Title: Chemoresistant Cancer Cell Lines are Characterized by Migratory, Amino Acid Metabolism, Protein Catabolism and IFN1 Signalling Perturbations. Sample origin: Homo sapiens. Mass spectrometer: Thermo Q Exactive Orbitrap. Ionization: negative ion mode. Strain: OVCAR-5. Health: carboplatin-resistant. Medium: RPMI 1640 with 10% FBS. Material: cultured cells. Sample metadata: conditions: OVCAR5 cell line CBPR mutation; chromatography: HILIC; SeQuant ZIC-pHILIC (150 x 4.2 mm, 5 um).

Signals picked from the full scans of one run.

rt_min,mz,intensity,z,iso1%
14.49,405.963,5.9e5,-,-
14.49,288.887,5.8e5,-,-
14.49,409.996,4.6e5,-,-
14.49,412.040,4.2e5,-,-
14.49,183.491,4.2e5,-,-
14.49,613.157,3.9e5,-,-
14.49,468.129,3.8e5,-,-
14.49,305.068,3.6e5,-,-
14.49,429.981,3.6e5,-,-
14.49,657.123,3.4e5,-,-
14.49,425.948,3.3e5,-,-
14.49,102.957,3.2e5,-,-
14.49,439.943,3.2e5,-,-
14.49,434.023,3.1e5,-,-
14.49,530.103,3.1e5,-,-
14.49,427.945,3.0e5,-,-
14.49,254.078,2.5e5,-,-
14.49,179.018,2.4e5,-,-
14.49,238.947,2.4e5,-,-
14.50,713.472,1.0e6,1,36
14.50,128.972,7.9e5,-,-
14.50,370.988,5.2e5,-,-
14.50,239.011,4.0e5,-,-
14.50,215.054,4.0e5,-,-
14.50,633.125,3.8e5,-,-
14.50,441.940,3.4e5,-,-
14.50,393.966,2.6e5,-,-
14.50,198.000,2.4e5,-,-
14.50,124.905,2.3e5,-,-
14.52,407.999,9.5e5,-,-
14.52,176.009,6.8e5,-,-
14.52,611.144,6.0e5,1,35
14.52,123.061,6.0e5,-,-
14.52,130.969,2.6e5,-,-
14.53,445.972,1.2e6,1,19
14.53,489.142,6.9e5,-,-
14.53,403.966,6.8e5,-,-
14.53,306.038,6.4e5,-,-
14.53,214.996,5.4e5,-,-
14.53,118.969,5.4e5,-,-
14.53,197.001,4.8e5,-,-
14.53,635.141,4.1e5,-,-
14.53,511.124,3.7e5,-,-
14.53,342.053,3.3e5,-,-
14.53,407.960,3.1e5,-,-
14.53,288.066,2.9e5,-,-
14.53,354.859,2.7e5,-,-
14.53,467.954,2.3e5,-,-
14.55,443.975,1.9e6,-,-
14.55,272.089,1.7e6,1,12
14.55,154.062,1.2e6,-,-
14.55,501.933,5.6e5,-,-
14.55,446.104,5.3e5,-,-
14.55,503.931,4.9e5,-,-
14.55,463.922,4.7e5,-,-
14.55,465.957,3.7e5,-,-
14.55,410.820,3.6e5,-,-
14.55,194.046,3.6e5,-,-
14.55,465.920,3.3e5,-,-
14.55,288.022,2.9e5,-,-
14.55,175.828,2.9e5,-,-
14.55,468.086,2.5e5,-,-
14.55,144.969,2.3e5,-,-
14.56,157.036,1.4e6,-,-
14.56,114.936,1.1e6,-,-
14.56,398.098,4.1e5,-,-
14.56,461.925,3.9e5,-,-
14.56,362.122,3.3e5,-,-
14.58,489.302,1.3e6,-,-
14.58,328.041,9.4e5,-,-
14.58,345.981,5.6e5,-,-
14.58,280.010,5.4e5,-,-
14.58,449.106,3.2e5,-,-
14.58,569.083,3.0e5,-,-
14.58,547.101,2.8e5,-,-
14.58,420.080,2.7e5,-,-
14.58,347.978,2.5e5,-,-
14.58,442.062,2.3e5,-,-
14.59,266.041,1.4e6,-,-
14.59,122.985,1.0e6,-,-
14.59,240.017,5.5e5,-,-
14.59,395.927,3.0e5,-,-
14.59,372.004,3.0e5,-,-
14.59,136.962,2.6e5,-,-
14.59,480.035,2.6e5,-,-
14.59,202.925,2.4e5,-,-
14.61,302.017,1.1e6,-,-
14.61,350.022,9.5e5,-,-
14.61,261.999,5.7e5,-,-
14.61,405.937,4.1e5,-,-
14.61,346.845,3.7e5,-,-
14.61,443.937,3.2e5,-,-
14.61,325.996,3.1e5,-,-
14.61,461.898,2.7e5,-,-
14.61,561.890,2.6e5,-,-
14.62,180.952,1.2e6,-,-
14.62,323.999,9.0e5,-,-
14.62,152.012,5.5e5,-,-
14.62,403.940,5.0e5,-,-
14.62,156.925,4.7e5,-,-
